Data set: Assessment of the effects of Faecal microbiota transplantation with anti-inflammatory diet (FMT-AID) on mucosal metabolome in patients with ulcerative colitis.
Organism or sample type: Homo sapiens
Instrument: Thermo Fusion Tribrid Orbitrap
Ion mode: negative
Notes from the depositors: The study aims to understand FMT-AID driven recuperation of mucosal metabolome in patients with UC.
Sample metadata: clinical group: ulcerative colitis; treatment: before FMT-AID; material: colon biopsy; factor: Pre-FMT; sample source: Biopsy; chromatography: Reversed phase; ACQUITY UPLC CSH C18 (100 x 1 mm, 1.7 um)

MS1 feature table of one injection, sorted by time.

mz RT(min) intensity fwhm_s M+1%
340.9453 2.06 1.6e4 21 -
228.9679 2.06 1.5e4 16 -
245.9470 2.06 1.3e4 41 -
287.9416 2.06 1.2e4 39 -
324.9866 2.06 1.1e4 9 -
178.0179 2.06 9.9e3 67 -
80.9167 2.06 8.5e3 11 -
256.9634 2.06 8.3e3 9 -
275.0175 2.09 6.5e4 108 -
90.9939 2.09 3.2e4 16 -
266.0284 2.09 2.5e4 20 -
404.1312 2.09 1.3e4 30 -
274.9726 2.09 1.3e4 57 -
331.9978 2.09 1.1e4 20 -
393.9683 2.09 8.5e3 20 -
315.9818 2.09 8.1e3 20 -
146.9232 2.12 1.9e4 23 -
280.9893 2.12 1.3e4 34 -
296.9475 2.12 9.6e3 11 -
216.9445 2.12 8.9e3 12 -
224.0234 2.12 7.9e3 21 -
267.0253 2.12 6.9e3 9 -
297.0383 2.12 6.8e3 7 -
221.9470 2.12 6.2e3 14 -
216.9853 2.15 2.8e4 28 -
259.0074 2.15 2.5e4 34 -
261.9419 2.15 2.3e4 25 -
226.9276 2.15 2.1e4 112 -
98.9489 2.15 1.6e4 53 -
390.0632 2.15 1.3e4 69 -
374.0496 2.15 1.3e4 115 -
213.0018 2.15 1.3e4 39 -
175.0723 2.15 1.0e4 9 -
271.0574 2.18 2.7e4 28 -
241.8921 2.18 2.1e4 107 -
307.9474 2.18 1.9e4 73 -
357.9243 2.18 1.5e4 34 -
221.0780 2.18 1.3e4 14 -
194.9058 2.18 9.4e3 28 -
199.9415 2.18 9.0e3 27 -
